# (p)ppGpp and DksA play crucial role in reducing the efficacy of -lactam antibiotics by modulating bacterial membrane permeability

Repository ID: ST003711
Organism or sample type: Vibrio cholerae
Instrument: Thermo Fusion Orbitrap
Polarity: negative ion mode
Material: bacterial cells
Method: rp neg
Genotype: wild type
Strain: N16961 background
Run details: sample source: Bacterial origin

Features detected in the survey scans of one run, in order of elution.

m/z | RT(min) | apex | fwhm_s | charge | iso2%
504.865 | 12.07 | 1.9e4 | 32 | - | -
463.896 | 12.07 | 1.9e4 | 39 | - | -
374.907 | 12.07 | 1.8e4 | 53 | - | -
402.885 | 12.07 | 1.6e4 | 34 | - | -
456.862 | 12.07 | 1.4e4 | 41 | - | -
370.887 | 12.07 | 1.4e4 | 34 | - | -
240.929 | 12.07 | 1.3e4 | 57 | - | -
320.887 | 12.07 | 1.3e4 | 43 | - | -
308.916 | 12.07 | 1.1e4 | 43 | - | -
396.891 | 12.07 | 1.0e4 | 27 | - | -
453.867 | 12.07 | 1.0e4 | 25 | - | -
479.870 | 12.07 | 1.0e4 | 36 | - | -
614.273 | 12.07 | 9.5e3 | 14 | - | -
227.967 | 12.07 | 9.1e3 | 36 | - | -
316.875 | 12.07 | 9.1e3 | 36 | - | -
298.888 | 12.07 | 8.5e3 | 25 | - | -
521.855 | 12.07 | 8.4e3 | 23 | - | -
520.839 | 12.07 | 8.3e3 | 25 | - | -
344.911 | 12.07 | 7.9e3 | 23 | - | -
514.821 | 12.07 | 7.6e3 | 9 | - | -
239.988 | 12.07 | 7.2e3 | 20 | - | -
360.858 | 12.07 | 6.8e3 | 12 | - | -
545.229 | 12.07 | 6.8e3 | 20 | - | -
506.861 | 12.07 | 6.1e3 | 32 | - | -
209.919 | 12.07 | 5.4e3 | 18 | - | -
114.938 | 12.07 | 5.1e3 | 16 | - | -
419.876 | 12.07 | 5.0e3 | 16 | - | -
417.000 | 12.07 | 4.3e3 | 14 | - | -
384.863 | 12.10 | 1.3e4 | 46 | - | -
255.922 | 12.10 | 1.2e4 | 57 | - | -
336.895 | 12.10 | 8.8e3 | 25 | - | -
627.281 | 12.10 | 6.7e3 | 14 | - | -
325.907 | 12.10 | 6.6e3 | 41 | - | -
609.828 | 12.10 | 5.3e3 | 28 | - | -
654.807 | 12.10 | 5.2e3 | 11 | - | -
541.840 | 12.10 | 5.0e3 | 21 | - | -
543.213 | 12.13 | 2.1e4 | 27 | - | -
531.884 | 12.13 | 1.4e4 | 39 | - | -
598.855 | 12.13 | 1.3e4 | 36 | - | -
660.825 | 12.13 | 1.2e4 | 21 | - | -
650.869 | 12.13 | 1.1e4 | 37 | - | -
452.851 | 12.13 | 8.7e3 | 21 | - | -
404.882 | 12.13 | 8.2e3 | 28 | - | -
376.904 | 12.13 | 6.2e3 | 51 | - | -
257.919 | 12.13 | 6.2e3 | 32 | - | -
734.830 | 12.13 | 5.8e3 | 27 | - | -
469.841 | 12.13 | 5.7e3 | 18 | - | -
224.999 | 12.13 | 4.8e3 | 21 | - | -
146.983 | 12.13 | 4.5e3 | 14 | - | -
582.881 | 12.16 | 2.3e4 | 39 | - | -
462.880 | 12.16 | 2.2e4 | 32 | - | -
323.909 | 12.16 | 1.4e4 | 69 | - | -
170.944 | 12.16 | 1.2e4 | 55 | - | -
114.990 | 12.16 | 1.1e4 | 12 | - | -
599.871 | 12.16 | 1.1e4 | 34 | - | -
91.014 | 12.16 | 1.1e4 | 21 | - | -
430.929 | 12.16 | 1.0e4 | 34 | - | -
417.900 | 12.16 | 9.4e3 | 35 | - | -
328.904 | 12.16 | 8.7e3 | 50 | - | -
349.912 | 12.16 | 8.7e3 | 35 | - | -
728.813 | 12.16 | 8.2e3 | 14 | - | -
412.899 | 12.16 | 7.8e3 | 25 | - | -
560.887 | 12.16 | 7.6e3 | 34 | - | -
393.894 | 12.16 | 5.2e3 | 27 | - | -
324.890 | 12.16 | 5.0e3 | 25 | - | -
432.865 | 12.16 | 4.9e3 | 23 | - | -
364.878 | 12.16 | 4.7e3 | 25 | - | -
514.893 | 12.19 | 3.4e4 | 43 | - | -
394.892 | 12.19 | 3.2e4 | 43 | - | -
306.919 | 12.19 | 3.2e4 | 59 | - | -
265.951 | 12.19 | 3.2e4 | 69 | - | -
264.935 | 12.19 | 2.0e4 | 44 | - | -
332.922 | 12.19 | 1.9e4 | 41 | - | -
401.926 | 12.19 | 1.9e4 | 46 | - | -
244.972 | 12.19 | 1.8e4 | 44 | - | -
174.002 | 12.19 | 1.7e4 | 48 | - | -
469.913 | 12.19 | 1.2e4 | 58 | - | -
204.957 | 12.19 | 1.2e4 | 55 | - | -
572.852 | 12.19 | 1.2e4 | 25 | - | -
379.931 | 12.19 | 1.1e4 | 37 | - | -
391.897 | 12.19 | 9.6e3 | 53 | - | -
604.872 | 12.19 | 9.0e3 | 11 | - | -
537.901 | 12.19 | 8.1e3 | 43 | - | -
718.856 | 12.19 | 7.3e3 | 28 | - | -
292.987 | 12.19 | 6.1e3 | 27 | - | -
317.951 | 12.19 | 5.7e3 | 44 | - | -
367.907 | 12.19 | 4.9e3 | 21 | - | -
566.903 | 12.19 | 4.9e3 | 27 | - | -
364.939 | 12.19 | 4.8e3 | 30 | - | -
407.871 | 12.19 | 4.3e3 | 14 | - | -
473.852 | 12.19 | 4.3e3 | 25 | - | -
333.938 | 12.22 | 3.0e4 | 60 | - | -
530.867 | 12.22 | 1.8e4 | 34 | - | -
520.910 | 12.22 | 1.5e4 | 39 | - | -
162.940 | 12.22 | 1.2e4 | 32 | - | -
442.894 | 12.22 | 1.1e4 | 59 | - | -
547.857 | 12.22 | 1.0e4 | 30 | - | -
322.893 | 12.22 | 1.0e4 | 25 | - | -
588.826 | 12.22 | 9.1e3 | 27 | - | -
666.842 | 12.22 | 8.5e3 | 25 | - | -
